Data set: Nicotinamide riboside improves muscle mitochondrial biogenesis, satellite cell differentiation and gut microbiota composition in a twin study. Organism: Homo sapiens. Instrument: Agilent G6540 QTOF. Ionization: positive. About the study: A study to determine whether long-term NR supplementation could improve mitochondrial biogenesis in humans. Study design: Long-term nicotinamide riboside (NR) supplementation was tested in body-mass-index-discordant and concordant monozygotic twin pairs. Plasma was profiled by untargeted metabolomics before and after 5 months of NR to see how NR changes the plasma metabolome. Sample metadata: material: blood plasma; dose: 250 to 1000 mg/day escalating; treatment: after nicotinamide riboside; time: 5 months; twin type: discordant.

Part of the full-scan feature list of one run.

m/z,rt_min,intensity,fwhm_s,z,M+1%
170.128,0.93,4.6e2,9,-,-
773.651,0.94,1.9e3,4,1,51
771.634,0.94,1.9e3,5,1,54
779.605,0.94,1.7e3,6,-,-
466.248,0.94,1.6e3,4,-,-
453.344,0.94,1.0e3,3,-,-
145.097,0.94,7.7e2,3,-,-
361.138,0.94,4.7e2,2,-,-
172.134,0.95,1.8e3,3,-,-
833.651,0.95,1.4e3,6,-,-
337.143,0.95,1.1e3,10,-,-
490.229,0.95,9.2e2,4,-,-
308.295,0.96,1.9e3,37,-,-
745.617,0.96,1.7e3,5,1,67
743.603,0.96,1.6e3,5,-,-
678.562,0.96,1.1e3,6,1,41
798.649,0.96,1.0e3,4,-,-
451.165,0.96,9.6e2,4,-,-
226.179,0.96,9.5e2,7,-,-
391.285,0.96,8.1e2,19,-,-
557.446,0.96,6.3e2,40,-,-
565.566,0.96,6.2e2,16,-,-
749.555,0.96,4.8e2,5,-,-
664.457,0.97,1.3e3,19,-,-
114.055,0.97,1.3e3,13,-,-
333.299,0.97,9.9e2,11,-,-
462.317,0.97,6.4e2,5,-,-
516.418,0.97,5.2e2,15,-,-
346.133,0.97,4.9e2,14,-,-
753.588,0.98,2.0e3,6,1,44
330.228,0.98,1.8e3,2,-,-
244.191,0.98,1.6e3,15,-,-
751.572,0.98,1.5e3,5,1,48
384.347,0.98,1.4e3,17,1,37
336.320,0.98,1.3e3,24,-,-
497.423,0.98,7.8e2,13,-,-
210.161,0.98,6.4e2,6,-,-
372.273,0.98,4.7e2,12,-,-
537.535,0.99,1.3e3,17,-,-
773.644,0.99,1.2e3,4,-,-
301.119,0.99,1.1e3,10,-,-
243.134,0.99,7.8e2,3,-,-
340.351,0.99,6.6e2,26,-,-
672.524,0.99,6.1e2,17,-,-
262.254,0.99,5.8e2,18,-,-
243.206,0.99,5.7e2,12,-,-
358.093,0.99,5.2e2,6,-,-
89.060,0.99,4.9e2,8,-,-
166.122,0.99,4.3e2,7,-,-
334.305,0.99,3.9e2,5,-,-
629.499,0.99,3.8e2,6,-,-
251.183,0.99,3.7e2,6,-,-
380.337,1.00,2.0e3,40,-,-
410.289,1.00,1.9e3,3,1,34
116.071,1.00,1.7e3,3,-,-
428.337,1.00,1.3e3,16,-,-
173.165,1.00,1.1e3,4,-,-
199.130,1.00,1.0e3,5,-,-
679.510,1.00,8.3e2,4,-,-
331.238,1.00,7.7e2,4,-,-
741.590,1.00,6.9e2,5,-,-
713.557,1.00,6.6e2,7,-,-
214.180,1.00,5.5e2,16,-,-
90.935,1.00,4.9e2,15,-,-
156.113,1.00,4.0e2,8,-,-
245.095,1.01,2.1e3,2,-,-
699.543,1.01,1.7e3,7,-,-
343.294,1.01,1.6e3,4,-,-
522.379,1.01,1.4e3,3,-,-
590.454,1.01,9.4e2,5,-,-
767.563,1.01,9.2e2,5,-,-
351.328,1.01,7.3e2,13,-,-
100.112,1.01,6.7e2,4,-,-
432.349,1.01,6.3e2,4,-,-
213.142,1.01,5.9e2,7,-,-
586.266,1.01,4.8e2,4,-,-
198.160,1.01,3.9e2,11,-,-
741.532,1.02,2.2e3,6,1,55
723.542,1.02,2.0e3,6,1,47
1432.159,1.02,6.1e2,4,-,-
1434.170,1.02,6.0e2,3,-,-
111.091,1.02,5.3e2,8,-,-
1430.142,1.02,4.2e2,2,-,-
778.543,1.02,3.9e2,4,-,-
741.528,1.03,2.1e3,7,1,56
1404.127,1.03,2.0e3,4,1,78
739.515,1.03,1.1e3,6,-,-
513.419,1.03,8.9e2,18,-,-
234.222,1.03,7.8e2,17,-,-
1461.138,1.03,4.8e2,5,1,86
1402.114,1.03,4.4e2,4,1,137
454.379,1.03,4.3e2,5,-,-
369.347,1.03,3.8e2,11,-,-
227.128,1.04,1.0e3,5,-,-
700.546,1.04,8.3e2,6,-,-
792.460,1.04,6.7e2,6,1,79
102.067,1.04,6.0e2,3,-,-
132.066,1.04,5.8e2,5,-,-
513.817,1.04,5.2e2,10,-,-
802.494,1.04,4.5e2,5,-,-
